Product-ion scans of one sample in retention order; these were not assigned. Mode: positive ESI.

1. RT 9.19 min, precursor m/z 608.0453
Peak	M/Z	Int.
1	279.2289	27
2	296.2561	31
3	318.2386	98
4	482.9388	24
5	512.9503	999
6	513.9504	371
7	514.9487	291
8	515.9493	74
9	516.9472	27
10	544.9758	19
11	558.9923	281
12	559.9924	109
13	560.9911	73
14	561.9911	21
15	577.0033	26
16	578.0028	10

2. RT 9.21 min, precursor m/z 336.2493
Peak	M/Z	Int.
1	121.0954	33
2	145.0944	43
3	155.1018	40
4	155.1390	26
5	161.1276	33
6	172.1284	28
7	175.1425	30
8	180.0968	33
9	220.1268	999
10	221.1294	151
11	240.2663	29
12	241.2707	29
13	261.2193	27
14	278.2458	141
15	279.2286	46
16	279.2469	33
17	280.2617	44
18	295.2720	102

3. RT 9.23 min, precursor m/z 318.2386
Peak	M/Z	Int.
1	121.0960	276
2	135.1114	285
3	138.0850	212
4	142.1202	258
5	151.1068	305
6	155.1018	347
7	155.9890	315
8	159.1111	222
9	167.9120	243
10	169.1177	238
11	170.0054	219
12	183.9953	225
13	190.9283	221
14	207.0273	217
15	219.1708	804
16	255.2280	999
17	256.2618	201
18	318.2392	587

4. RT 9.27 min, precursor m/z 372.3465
Peak	M/Z	Int.
1	283.2612	65
2	284.2641	13
3	311.2927	999
4	312.2960	181
5	313.2982	22
6	324.3245	130
7	325.3274	27
8	354.3340	11

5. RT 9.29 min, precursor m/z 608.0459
Peak	M/Z	Int.
1	279.2297	42
2	296.2564	45
3	318.2390	122
4	482.9397	20
5	512.9507	999
6	513.9510	368
7	514.9492	275
8	515.9494	76
9	516.9479	26
10	544.9772	19
11	558.9930	316
12	559.9936	117
13	560.9918	89
14	561.9918	23
15	577.0031	27
16	578.0045	10

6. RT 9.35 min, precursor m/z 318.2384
Peak	M/Z	Int.
1	116.0654	999
2	133.9231	163
3	134.0750	323
4	135.1115	197
5	135.9206	107
6	149.0884	115
7	155.1014	206
8	183.1688	128
9	183.9975	201
10	187.1058	120
11	189.8630	109
12	215.8601	115
13	219.1699	317
14	255.2290	711
15	256.2307	110
16	264.0041	115
17	316.2979	109
18	318.2374	995

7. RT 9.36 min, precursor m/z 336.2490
Peak	M/Z	Int.
1	135.1109	38
2	142.1528	37
3	153.1218	37
4	172.8566	35
5	191.1353	36
6	206.1106	999
7	207.1158	104
8	220.1265	192
9	233.2232	40
10	234.1419	37
11	245.2205	39
12	251.2322	35
13	261.2198	47
14	262.2203	35
15	278.2450	159
16	295.1889	35
17	295.2717	128
18	296.2756	37

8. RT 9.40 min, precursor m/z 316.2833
Peak	M/Z	Int.
1	116.0658	38
2	119.0792	22
3	121.0948	28
4	134.0758	30
5	135.1119	22
6	147.1107	24
7	151.1066	35
8	155.1006	47
9	160.9065	35
10	219.1713	62
11	254.2440	71
12	255.2292	999
13	256.2329	175
14	256.2613	22
15	257.2357	41
16	298.2719	354
17	299.2761	63
18	314.2820	25

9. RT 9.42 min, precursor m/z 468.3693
Peak	M/Z	Int.
1	141.9520	209
2	152.1012	218
3	154.1159	254
4	156.0981	210
5	161.1270	188
6	169.9997	187
7	170.1128	624
8	184.0139	215
9	227.1968	286
10	245.2226	601
11	263.2332	558
12	270.2410	205
13	277.2127	161
14	279.2285	304
15	282.2776	999
16	318.2392	313
17	415.3205	198
18	466.4958	260

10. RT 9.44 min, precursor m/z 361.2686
Peak	M/Z	Int.
1	121.0959	469
2	133.0945	391
3	135.0754	511
4	145.0968	294
5	147.1115	422
6	149.1277	648
7	155.1015	438
8	163.1426	396
9	170.1128	459
10	189.1585	320
11	243.2065	328
12	245.2256	346
13	261.2182	448
14	268.2986	315
15	318.2393	999
16	319.2413	325
17	320.2542	955
18	358.3456	750

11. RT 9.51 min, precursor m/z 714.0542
Peak	M/Z	Int.
1	318.2385	36
2	512.9498	73
3	572.9171	999
4	573.9177	432
5	574.9150	306
6	575.9159	110
7	576.9144	37
8	590.9276	491
9	591.9281	236
10	592.9257	153
11	593.9261	49
12	618.9590	726
13	619.9597	344
14	620.9586	266
15	621.9572	68
16	622.9565	43
17	636.9694	49
18	664.9997	28

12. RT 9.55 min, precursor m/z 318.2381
Peak	M/Z	Int.
1	116.0634	138
2	121.0946	110
3	133.9249	135
4	135.9225	96
5	160.9052	117
6	167.0805	86
7	170.0049	101
8	178.9163	101
9	190.9294	204
10	219.1700	339
11	220.1735	123
12	227.1974	91
13	253.8574	93
14	255.2290	999
15	256.2334	93
16	262.8639	89
17	298.2734	119
18	318.2379	445

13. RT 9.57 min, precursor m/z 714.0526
Peak	M/Z	Int.
1	512.9509	76
2	513.9516	26
3	572.9174	999
4	573.9177	422
5	574.9154	310
6	575.9153	95
7	576.9159	46
8	590.9282	528
9	591.9280	248
10	592.9278	161
11	593.9268	53
12	594.9233	26
13	618.9590	733
14	619.9603	333
15	620.9582	269
16	621.9577	83
17	622.9559	33
18	636.9702	49

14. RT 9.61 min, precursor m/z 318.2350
Peak	M/Z	Int.
1	117.0636	198
2	133.0962	166
3	137.0899	206
4	154.9951	150
5	155.1009	203
6	155.9893	170
7	167.9120	231
8	170.0049	237
9	190.9263	192
10	200.8660	154
11	203.1375	210
12	219.1698	700
13	235.8488	178
14	255.2289	999
15	256.2339	216
16	262.1414	188
17	298.2719	371
18	318.2364	360

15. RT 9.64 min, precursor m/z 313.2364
Peak	M/Z	Int.
1	133.0966	157
2	135.1113	151
3	147.1123	186
4	149.0901	310
5	151.1069	238
6	159.1121	275
7	161.1262	244
8	163.1074	168
9	165.1224	366
10	169.1174	311
11	179.1373	217
12	209.8689	153
13	237.8756	198
14	247.2020	999
15	255.2293	538
16	275.1981	248
17	293.2086	271
18	298.2709	162

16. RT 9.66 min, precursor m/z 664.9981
Peak	M/Z	Int.
1	277.2120	144
2	311.2915	135
3	318.2382	999
4	319.2415	310
5	320.2538	220
6	334.2321	113
7	336.2488	162
8	350.2279	280
9	366.2598	924
10	367.2633	235
11	495.2666	334
12	551.3301	310
13	572.9172	295
14	573.9185	211
15	574.9194	135
16	590.9268	160
17	607.3898	132
18	618.9585	105

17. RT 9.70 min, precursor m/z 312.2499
Peak	M/Z	Int.
1	119.0806	203
2	133.0955	460
3	135.1106	245
4	139.1059	235
5	149.0905	238
6	153.0854	210
7	155.1017	269
8	159.1113	252
9	163.1069	205
10	164.8673	291
11	165.1224	196
12	169.1173	999
13	179.1376	315
14	181.1157	200
15	247.2029	803
16	248.2060	300
17	255.2289	527
18	275.1987	211

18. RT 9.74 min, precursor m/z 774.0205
Peak	M/Z	Int.
1	572.9160	13
2	602.8734	28
3	632.8846	285
4	633.8840	121
5	634.8829	94
6	635.8821	33
7	636.8810	16
8	650.8956	58
9	651.8949	33
10	652.8926	23
11	678.9263	999
12	679.9269	510
13	680.9249	368
14	681.9249	121
15	682.9235	61
16	724.9695	31
17	725.9680	20
18	726.9664	21

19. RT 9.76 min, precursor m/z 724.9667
Peak	M/Z	Int.
1	194.1102	108
2	247.2005	101
3	261.2194	77
4	291.2278	76
5	318.2386	254
6	320.2539	100
7	350.1731	83
8	351.1817	145
9	366.2589	78
10	537.4880	268
11	632.8840	353
12	633.8854	104
13	634.8801	146
14	650.8979	82
15	678.9261	999
16	679.9286	449
17	680.9275	214
18	681.9274	111

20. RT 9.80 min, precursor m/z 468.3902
Peak	M/Z	Int.
1	133.0800	801
2	154.1176	241
3	155.1015	692
4	169.9968	284
5	170.1129	999
6	172.1285	442
7	177.1077	630
8	195.1172	236
9	239.1460	307
10	245.2233	287
11	277.2134	357
12	279.2292	272
13	280.2607	467
14	283.1731	822
15	296.2571	294
16	311.2945	305
17	368.3514	533
18	466.4970	256

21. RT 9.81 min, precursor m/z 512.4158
Peak	M/Z	Int.
1	133.0803	894
2	155.1018	201
3	170.1120	242
4	177.1080	430
5	192.9565	179
6	215.9728	345
7	221.1344	169
8	239.1453	240
9	245.2226	148
10	263.2338	288
11	269.3025	181
12	277.2123	158
13	279.2309	164
14	283.1721	191
15	318.2376	156
16	327.2005	571
17	508.5450	999
18	509.5472	881

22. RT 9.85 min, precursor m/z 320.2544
Peak	M/Z	Int.
1	140.9834	291
2	151.0938	295
3	154.9959	259
4	161.1263	409
5	162.8273	272
6	177.9106	520
7	203.8985	300
8	208.9396	440
9	213.8924	320
10	218.8684	275
11	219.1698	999
12	235.8462	502
13	244.0453	313
14	255.2305	318
15	256.2328	590
16	318.2388	479
17	318.3160	338
18	320.2529	593

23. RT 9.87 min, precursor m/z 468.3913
Peak	M/Z	Int.
1	133.0812	182
2	152.1010	145
3	155.1015	426
4	169.9976	148
5	170.1127	999
6	171.1165	146
7	172.1282	257
8	194.1106	175
9	221.9574	203
10	239.1446	135
11	245.2230	239
12	263.2338	271
13	277.2135	155
14	279.2298	247
15	280.2607	330
16	296.2562	228
17	368.3505	221
18	466.5000	173

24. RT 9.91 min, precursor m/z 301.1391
Peak	M/Z	Int.
1	122.0995	405
2	123.1109	487
3	133.0950	285
4	135.1113	342
5	141.1217	310
6	147.1121	278
7	161.1276	258
8	163.1422	239
9	165.9723	421
10	170.1206	421
11	172.8557	423
12	189.8612	581
13	190.8674	407
14	204.9359	247
15	212.2332	999
16	215.8840	268
17	227.8633	252
18	240.2655	252

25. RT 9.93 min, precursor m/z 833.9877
Peak	M/Z	Int.
1	313.2719	60
2	692.8514	173
3	693.8517	91
4	694.8492	79
5	710.8644	71
6	738.8936	999
7	739.8936	552
8	740.8925	488
9	741.8932	175
10	742.8913	98
11	756.9045	263
12	757.9047	151
13	758.9028	122
14	759.9029	53
15	774.9174	67
16	784.9351	201
17	785.9364	104
18	786.9343	109

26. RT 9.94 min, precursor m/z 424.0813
Peak	M/Z	Int.
1	133.0796	123
2	147.0858	100
3	149.0182	644
4	149.9708	190
5	177.9666	118
6	193.9617	143
7	221.9570	999
8	222.9607	203
9	227.1955	176
10	239.0567	84
11	239.9681	128
12	248.9455	356
13	249.9490	84
14	256.2603	288
15	278.0216	115
16	309.2777	125
17	324.3254	491
18	367.0993	114

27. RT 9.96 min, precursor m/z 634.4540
Peak	M/Z	Int.
1	133.0800	328
2	165.0859	201
3	177.1082	260
4	209.1136	122
5	220.1268	67
6	221.1339	64
7	247.2025	633
8	248.2064	129
9	273.2188	109
10	279.2297	61
11	280.2621	85
12	291.2294	999
13	292.2325	193
14	318.2392	889
15	319.2422	210
16	320.2538	105
17	335.2564	89
18	336.2506	125

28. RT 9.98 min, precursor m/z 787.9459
Peak	M/Z	Int.
1	133.0805	68
2	285.2407	67
3	302.2436	64
4	318.2398	145
5	692.8543	268
6	693.8514	144
7	694.8464	92
8	710.8654	60
9	712.8600	66
10	738.8936	999
11	739.8954	475
12	740.8923	401
13	741.8914	144
14	742.8919	94
15	756.9046	294
16	757.9044	121
17	758.9041	139
18	759.9025	74

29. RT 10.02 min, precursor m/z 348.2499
Peak	M/Z	Int.
1	135.1112	149
2	137.1025	154
3	155.1019	133
4	172.8561	193
5	190.8678	211
6	227.1965	341
7	229.0292	156
8	245.0584	337
9	246.2277	154
10	247.0758	999
11	248.0772	160
12	265.0867	250
13	284.2659	137
14	291.0640	624
15	302.2443	415
16	303.2458	171
17	309.0771	219
18	346.3437	139

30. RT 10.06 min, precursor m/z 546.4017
Peak	M/Z	Int.
1	121.0591	48
2	133.0803	313
3	147.0751	53
4	165.0862	265
5	166.0893	42
6	177.1073	181
7	209.1132	190
8	220.1275	51
9	247.2026	805
10	248.2064	145
11	273.2202	73
12	291.2295	999
13	292.2331	180
14	302.2434	76
15	315.1787	42
16	318.2396	55
17	335.2561	60
18	403.2322	127

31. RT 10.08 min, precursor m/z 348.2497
Peak	M/Z	Int.
1	121.0956	150
2	147.1112	178
3	155.1016	315
4	172.8567	470
5	190.8671	193
6	194.1100	151
7	200.8763	170
8	227.1982	202
9	228.1999	145
10	245.0597	158
11	246.2275	146
12	247.0741	999
13	248.0799	252
14	265.0852	193
15	283.2603	167
16	291.0662	530
17	292.0679	160
18	302.2427	540

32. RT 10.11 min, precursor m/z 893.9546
Peak	M/Z	Int.
1	302.2447	40
2	318.2375	77
3	752.8177	71
4	753.8193	58
5	754.8158	80
6	788.8383	74
7	798.8591	999
8	799.8597	637
9	800.8588	493
10	801.8594	205
11	802.8561	112
12	844.9020	971
13	845.9011	616
14	846.9017	499
15	847.9009	316
16	848.9009	138
17	849.8971	54
18	862.9057	42

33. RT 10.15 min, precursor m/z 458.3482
Peak	M/Z	Int.
1	121.0603	451
2	133.0795	259
3	163.1057	161
4	165.0866	520
5	166.0902	94
6	170.0045	130
7	172.1281	91
8	209.1127	310
9	226.0476	142
10	228.2287	754
11	247.2026	999
12	271.1518	141
13	291.1139	87
14	291.2295	715
15	292.2334	205
16	315.1785	346
17	336.1830	104
18	455.2777	136

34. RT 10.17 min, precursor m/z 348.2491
Peak	M/Z	Int.
1	121.0954	359
2	133.0948	652
3	137.1018	428
4	147.1106	371
5	155.1024	746
6	161.1273	295
7	172.1296	666
8	172.8571	864
9	175.1441	411
10	190.8682	465
11	200.8639	404
12	227.1977	777
13	247.0754	699
14	248.1204	394
15	283.2607	345
16	291.0666	999
17	302.2442	961
18	346.2689	383

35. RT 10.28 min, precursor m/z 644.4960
Peak	M/Z	Int.
1	133.0802	54
2	155.1016	40
3	177.1075	88
4	220.1264	26
5	261.2205	29
6	263.2354	40
7	277.2139	33
8	279.2290	28
9	280.2608	63
10	296.2566	26
11	302.2441	180
12	303.2454	41
13	318.2387	999
14	319.2424	206
15	320.2519	72
16	332.2175	35
17	334.2340	51
18	336.2501	52

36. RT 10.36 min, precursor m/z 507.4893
Peak	M/Z	Int.
1	135.1114	43
2	149.1273	44
3	163.1428	45
4	198.1811	28
5	219.2068	323
6	220.2100	47
7	237.2180	299
8	238.2212	56
9	239.2334	56
10	254.2450	999
11	255.2481	170
12	256.2600	92
13	266.2820	169
14	267.2854	37
15	268.2974	642
16	269.3007	137
17	504.5142	61
18	505.5190	31

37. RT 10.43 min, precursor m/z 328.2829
Peak	M/Z	Int.
1	121.0083	249
2	121.0960	658
3	125.0907	362
4	135.1111	691
5	139.1070	328
6	142.1171	320
7	149.1273	925
8	153.1224	228
9	163.1431	537
10	177.1586	311
11	191.1751	278
12	215.8855	416
13	240.2655	898
14	247.2391	974
15	264.2657	232
16	265.2507	616
17	282.2773	999
18	326.3770	600

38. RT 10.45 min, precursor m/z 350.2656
Peak	M/Z	Int.
1	137.1008	428
2	138.1045	332
3	147.1124	534
4	155.1019	475
5	165.1055	283
6	172.1311	356
7	172.8587	580
8	194.1114	999
9	222.1080	391
10	236.1219	421
11	247.0742	300
12	248.1214	775
13	264.1552	283
14	289.7892	391
15	291.0645	438
16	299.7835	482
17	304.2576	410
18	347.1541	349

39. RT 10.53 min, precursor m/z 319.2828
Peak	M/Z	Int.
1	121.0958	114
2	133.9245	488
3	135.9196	160
4	152.1010	114
5	155.1013	321
6	163.1437	140
7	167.9123	157
8	183.9979	175
9	190.9287	186
10	219.1683	313
11	220.1741	257
12	228.8661	133
13	233.8510	242
14	254.2444	115
15	255.2294	999
16	256.2338	145
17	259.1688	133
18	298.2723	155

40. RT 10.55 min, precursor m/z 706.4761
Peak	M/Z	Int.
1	133.0803	632
2	165.0852	124
3	177.1075	523
4	205.1029	331
5	209.1124	162
6	221.1350	145
7	247.2029	610
8	248.2065	154
9	273.2205	101
10	291.2296	999
11	292.2328	242
12	318.2397	129
13	335.2551	122
14	366.2606	174
15	503.3090	144
16	563.5421	190
17	564.5457	106
18	706.4746	139

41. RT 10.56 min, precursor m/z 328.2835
Peak	M/Z	Int.
1	121.0079	352
2	121.0956	274
3	125.0905	274
4	135.1112	488
5	139.1057	206
6	147.1122	271
7	149.1270	441
8	163.1426	235
9	215.8855	999
10	217.8819	278
11	220.8630	245
12	230.8615	321
13	240.2658	411
14	245.2226	194
15	247.2388	294
16	265.2513	276
17	282.2767	392
18	326.3764	904

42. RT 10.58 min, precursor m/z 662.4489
Peak	M/Z	Int.
1	133.0803	345
2	165.0864	165
3	177.1070	402
4	205.1029	191
5	220.1269	143
6	221.1337	140
7	247.2023	534
8	291.2298	999
9	292.2323	209
10	302.2433	211
11	318.2382	344
12	334.2334	157
13	336.2495	179
14	350.2651	198
15	366.2610	234
16	495.2665	242
17	551.3295	257
18	607.3914	133

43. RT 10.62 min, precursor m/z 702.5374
Peak	M/Z	Int.
1	133.0803	999
2	175.0908	142
3	177.1072	868
4	194.1106	190
5	205.1026	303
6	221.1337	292
7	247.2023	523
8	291.2294	926
9	292.2311	144
10	318.2383	424
11	320.2555	150
12	364.2451	251
13	366.2603	154
14	378.2249	177
15	424.4499	141
16	503.3077	359
17	563.5410	616
18	564.5451	340

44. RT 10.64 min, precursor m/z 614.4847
Peak	M/Z	Int.
1	133.0804	890
2	165.0858	164
3	177.1074	999
4	178.1107	83
5	205.1031	146
6	209.1128	124
7	221.1349	188
8	247.2022	491
9	265.1617	78
10	290.2068	88
11	291.2297	717
12	292.2317	114
13	318.2390	964
14	319.2427	147
15	371.2269	130
16	415.2536	477
17	416.2580	127
18	447.2587	91

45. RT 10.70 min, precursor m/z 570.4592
Peak	M/Z	Int.
1	133.0803	999
2	165.0862	142
3	177.1073	826
4	178.1106	83
5	209.1137	129
6	221.1344	176
7	239.1454	74
8	247.2023	405
9	266.2819	135
10	283.1735	141
11	284.2916	235
12	291.2295	530
13	292.2318	71
14	327.2005	139
15	371.2266	527
16	372.2304	84
17	403.2325	121
18	504.5140	98

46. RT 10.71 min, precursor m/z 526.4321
Peak	M/Z	Int.
1	121.0590	35
2	133.0804	999
3	134.0838	68
4	165.0861	153
5	177.1075	790
6	178.1106	98
7	195.1180	77
8	209.1127	75
9	221.1346	119
10	239.1455	167
11	247.2024	224
12	283.1728	198
13	284.1767	33
14	291.2296	291
15	292.2321	41
16	327.2003	712
17	328.2027	110
18	359.2049	125

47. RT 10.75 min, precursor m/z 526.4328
Peak	M/Z	Int.
1	133.0804	999
2	134.0836	51
3	147.0752	44
4	165.0858	193
5	177.1075	812
6	178.1112	68
7	195.1190	85
8	209.1131	114
9	221.1344	116
10	239.1458	227
11	247.2030	305
12	283.1734	202
13	291.2297	369
14	292.2316	45
15	327.2000	698
16	328.2043	79
17	329.2053	38
18	359.2056	175

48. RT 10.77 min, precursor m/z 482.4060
Peak	M/Z	Int.
1	133.0804	999
2	134.0840	76
3	165.0861	70
4	177.1074	675
5	195.1181	190
6	207.0282	151
7	223.0594	290
8	239.1456	244
9	247.2023	131
10	281.0490	276
11	282.0500	80
12	283.1730	947
13	284.1762	114
14	291.2297	94
15	299.0609	137
16	315.1781	94
17	355.0698	76
18	480.5146	947

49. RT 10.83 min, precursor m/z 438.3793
Peak	M/Z	Int.
1	133.0803	999
2	134.0832	36
3	141.9534	55
4	151.0915	126
5	154.1177	107
6	155.1209	37
7	165.0861	35
8	171.1441	68
9	177.1077	408
10	178.1102	42
11	195.1183	304
12	198.1818	47
13	239.1457	952
14	240.1494	165
15	271.1514	35
16	291.2302	35
17	352.6791	39
18	353.1822	36

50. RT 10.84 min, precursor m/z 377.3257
Peak	M/Z	Int.
1	133.0804	648
2	137.1015	407
3	151.0907	322
4	170.0069	205
5	172.0031	214
6	177.1078	256
7	190.0816	610
8	190.1549	579
9	194.1097	213
10	195.1181	999
11	206.1117	205
12	210.1057	193
13	251.0436	449
14	308.2016	195
15	332.2173	836
16	340.3550	276
17	374.3746	236
18	375.2508	222

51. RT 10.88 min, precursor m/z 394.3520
Peak	M/Z	Int.
1	133.0804	701
2	149.0193	73
3	151.0912	274
4	154.9969	51
5	155.1014	51
6	156.1333	49
7	158.1489	438
8	177.1072	125
9	195.1187	999
10	196.1216	113
11	217.1013	55
12	250.0472	70
13	256.2609	72
14	262.1758	55
15	296.2916	68
16	360.1606	53
17	361.3091	73
18	379.3124	110

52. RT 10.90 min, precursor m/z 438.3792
Peak	M/Z	Int.
1	121.0587	174
2	133.0806	644
3	141.9531	122
4	151.0914	195
5	154.1172	965
6	155.1201	158
7	165.0856	234
8	171.1440	619
9	177.1064	376
10	184.0208	127
11	195.1186	226
12	198.1805	125
13	200.1968	117
14	239.1449	999
15	247.2014	269
16	271.1528	155
17	277.2138	114
18	352.1768	140

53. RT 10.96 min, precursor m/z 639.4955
Peak	M/Z	Int.
1	155.1013	213
2	170.1129	240
3	172.1277	176
4	220.1266	106
5	245.2237	292
6	261.2193	165
7	263.2345	469
8	264.2380	103
9	275.1984	104
10	277.2133	225
11	279.2288	241
12	280.2619	538
13	283.2610	239
14	293.2083	116
15	296.2566	186
16	302.2433	233
17	318.2387	999
18	319.2411	144

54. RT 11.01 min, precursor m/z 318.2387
Peak	M/Z	Int.
1	121.0955	200
2	131.0799	214
3	133.9244	368
4	135.1107	196
5	135.9206	156
6	140.9819	174
7	155.1008	209
8	155.9898	219
9	174.0003	188
10	183.9981	249
11	219.1711	553
12	233.8516	200
13	235.8495	185
14	237.8447	211
15	255.2289	999
16	256.2598	529
17	315.1772	166
18	318.2374	562

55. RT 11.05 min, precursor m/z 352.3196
Peak	M/Z	Int.
1	121.0964	467
2	135.0751	537
3	135.1104	356
4	137.1023	999
5	149.1262	513
6	161.1284	673
7	170.0051	519
8	194.1116	606
9	222.1060	354
10	236.1210	993
11	248.1224	680
12	250.1373	344
13	254.8664	340
14	275.1988	575
15	289.7871	375
16	293.2087	843
17	349.1823	645
18	350.2307	546

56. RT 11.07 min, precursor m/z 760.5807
Peak	M/Z	Int.
1	133.0803	613
2	177.1074	999
3	178.1109	100
4	184.0683	874
5	194.1116	106
6	194.9984	109
7	220.1273	105
8	221.1334	223
9	290.2039	94
10	302.2428	119
11	318.2386	432
12	320.2509	104
13	334.2342	101
14	336.2504	116
15	364.2441	112
16	366.2575	109
17	506.5277	142
18	547.3349	253

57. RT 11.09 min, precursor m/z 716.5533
Peak	M/Z	Int.
1	133.0801	848
2	175.0924	145
3	177.1071	999
4	178.1106	86
5	221.1348	313
6	222.1401	80
7	264.0255	92
8	279.2281	168
9	296.2565	99
10	302.2443	113
11	318.2393	279
12	336.2498	85
13	366.2617	158
14	371.2258	79
15	374.3043	87
16	424.4521	255
17	503.3072	320
18	504.3103	85

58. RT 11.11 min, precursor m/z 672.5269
Peak	M/Z	Int.
1	133.0801	999
2	172.1284	130
3	177.1073	947
4	194.1104	167
5	220.1270	149
6	221.1340	133
7	245.2221	140
8	277.2134	157
9	280.2617	187
10	302.2428	614
11	318.2385	448
12	332.2164	120
13	334.2330	159
14	350.2283	146
15	364.2461	177
16	366.2604	209
17	378.2227	186
18	459.2802	430

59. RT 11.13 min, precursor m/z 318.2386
Peak	M/Z	Int.
1	121.0968	106
2	133.0954	122
3	133.9239	275
4	135.9207	225
5	139.0700	102
6	147.1098	90
7	155.1383	96
8	155.9889	101
9	170.0065	111
10	183.9966	209
11	212.1941	110
12	219.1703	279
13	244.0441	95
14	255.2285	616
15	256.2345	114
16	256.2601	999
17	257.2643	160
18	318.2395	204

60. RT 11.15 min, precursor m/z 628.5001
Peak	M/Z	Int.
1	133.0802	440
2	155.1020	64
3	177.1071	424
4	195.1331	100
5	221.1343	127
6	261.2175	62
7	263.2344	100
8	277.2133	85
9	279.2292	90
10	280.2614	76
11	296.2556	61
12	318.2385	999
13	319.2415	168
14	332.2182	86
15	334.2334	150
16	336.2497	124
17	371.2273	54
18	415.2539	212

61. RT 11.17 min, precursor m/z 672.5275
Peak	M/Z	Int.
1	133.0802	925
2	172.1283	145
3	177.1072	999
4	194.1118	172
5	221.1345	252
6	280.2614	276
7	302.2429	684
8	318.2386	651
9	319.2422	163
10	332.2169	210
11	334.2343	233
12	336.2482	168
13	350.2284	217
14	364.2443	196
15	366.2610	320
16	378.2239	163
17	415.2516	143
18	459.2798	458

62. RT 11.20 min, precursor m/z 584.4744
Peak	M/Z	Int.
1	133.0804	999
2	155.1014	115
3	177.1072	951
4	221.1345	165
5	239.1450	95
6	256.2600	181
7	277.2133	63
8	279.2295	70
9	282.2771	87
10	283.1722	194
11	283.2620	78
12	288.2513	91
13	290.2071	117
14	311.2922	59
15	318.2387	271
16	327.1997	223
17	371.2264	537
18	372.2307	118

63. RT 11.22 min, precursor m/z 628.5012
Peak	M/Z	Int.
1	133.0800	263
2	177.1074	194
3	195.1335	160
4	220.1272	55
5	221.1344	61
6	245.2229	68
7	263.2337	83
8	277.2136	72
9	279.2291	66
10	280.2607	62
11	296.2566	49
12	318.2385	999
13	319.2421	149
14	320.2522	50
15	332.2180	66
16	334.2332	138
17	336.2490	134
18	415.2529	121

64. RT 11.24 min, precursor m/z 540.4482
Peak	M/Z	Int.
1	133.0801	925
2	177.1072	705
3	178.1105	92
4	195.1185	97
5	221.1342	161
6	239.1451	150
7	247.2387	101
8	256.2606	999
9	257.2635	260
10	280.2601	81
11	282.2764	534
12	283.1722	220
13	283.2591	69
14	283.2801	109
15	284.2914	97
16	311.1736	81
17	327.1994	858
18	328.2025	137

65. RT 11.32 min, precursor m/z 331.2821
Peak	M/Z	Int.
1	121.0963	237
2	123.1107	318
3	135.1111	459
4	149.1262	254
5	155.1011	267
6	165.1223	187
7	179.1383	428
8	181.1184	185
9	206.1104	394
10	220.1267	999
11	227.1965	220
12	239.2333	562
13	240.2655	322
14	247.2381	194
15	257.2448	299
16	277.2136	279
17	282.2766	293
18	313.2702	196

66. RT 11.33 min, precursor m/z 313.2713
Peak	M/Z	Int.
1	121.0967	237
2	131.0804	205
3	133.0954	228
4	137.0898	221
5	147.1117	190
6	149.0911	273
7	155.1012	216
8	165.1220	270
9	169.1168	206
10	173.1267	201
11	175.1425	252
12	179.1383	463
13	183.1329	215
14	247.2023	999
15	255.2283	629
16	256.2602	832
17	270.2764	178
18	275.1960	186

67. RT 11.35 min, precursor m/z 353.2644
Peak	M/Z	Int.
1	149.1273	186
2	170.0055	184
3	170.9891	452
4	173.0073	199
5	184.0220	325
6	185.0292	269
7	187.0242	238
8	194.1106	999
9	199.0227	186
10	220.1272	213
11	222.1065	320
12	236.1220	797
13	248.1226	497
14	304.1861	208
15	339.2047	823
16	340.2109	184
17	341.2007	210
18	350.2280	237

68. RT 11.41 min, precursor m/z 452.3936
Peak	M/Z	Int.
1	133.0800	858
2	151.0910	199
3	155.1013	877
4	156.0990	130
5	170.0047	156
6	172.1280	545
7	177.1070	342
8	184.0222	130
9	195.1178	253
10	212.2336	611
11	213.2372	126
12	239.1450	999
13	256.2604	282
14	268.2971	422
15	339.2052	540
16	340.2083	124
17	341.2015	199
18	450.4666	688

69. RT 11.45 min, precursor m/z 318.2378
Peak	M/Z	Int.
1	109.0951	115
2	116.0647	95
3	133.9245	100
4	135.9204	119
5	142.1177	100
6	147.1109	130
7	155.9905	146
8	170.0047	181
9	172.0209	110
10	172.1281	109
11	183.9971	143
12	219.1708	444
13	244.0441	156
14	255.2286	999
15	256.2312	136
16	256.2601	565
17	257.2622	179
18	318.2376	455

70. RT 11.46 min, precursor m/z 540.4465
Peak	M/Z	Int.
1	133.0807	106
2	177.1073	102
3	210.1061	30
4	247.2393	66
5	249.9246	35
6	256.2607	999
7	257.2638	182
8	258.2662	28
9	265.2498	67
10	280.2621	46
11	282.2767	438
12	283.1735	28
13	283.2618	117
14	283.2788	107
15	284.2919	52
16	300.2874	31
17	318.2380	46
18	327.1991	99

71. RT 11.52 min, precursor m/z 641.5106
Peak	M/Z	Int.
1	125.0901	134
2	155.1013	400
3	170.1128	236
4	172.1288	243
5	220.1267	338
6	245.2230	470
7	263.2342	713
8	264.2376	137
9	277.2140	129
10	279.2291	279
11	280.2608	759
12	281.2641	152
13	283.2603	331
14	302.2434	181
15	311.2934	227
16	318.2385	999
17	319.2423	160
18	350.2284	130

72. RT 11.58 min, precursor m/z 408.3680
Peak	M/Z	Int.
1	133.0799	480
2	147.1115	162
3	151.0913	264
4	156.1331	999
5	158.0041	159
6	167.9876	130
7	170.1479	153
8	170.1858	596
9	171.1879	126
10	172.1649	345
11	174.1441	517
12	195.1183	669
13	227.1975	191
14	239.2327	124
15	256.2604	455
16	353.2108	126
17	405.1735	182
18	405.2548	138

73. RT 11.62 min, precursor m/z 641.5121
Peak	M/Z	Int.
1	155.1013	279
2	170.1127	320
3	172.1278	208
4	206.1111	141
5	220.1265	196
6	245.2227	541
7	261.2177	130
8	263.2341	729
9	264.2372	156
10	279.2298	227
11	280.2610	859
12	281.2633	136
13	283.2603	246
14	302.2433	144
15	311.2920	220
16	318.2384	999
17	319.2418	160
18	350.2282	134

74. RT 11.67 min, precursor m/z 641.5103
Peak	M/Z	Int.
1	141.0856	115
2	155.1013	228
3	170.1128	267
4	172.1285	201
5	206.1105	119
6	220.1265	305
7	245.2229	461
8	263.2338	649
9	279.2297	245
10	280.2610	775
11	281.2635	166
12	283.2606	385
13	296.2552	123
14	302.2431	192
15	311.2922	281
16	318.2384	999
17	319.2416	147
18	334.2341	149

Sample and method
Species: Aspergillus fumigatus
Instrument: impact II
Sample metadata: strain: CBS144.89; medium: AF6
Data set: Aspergillus fumigatus CBS144.89 in different media
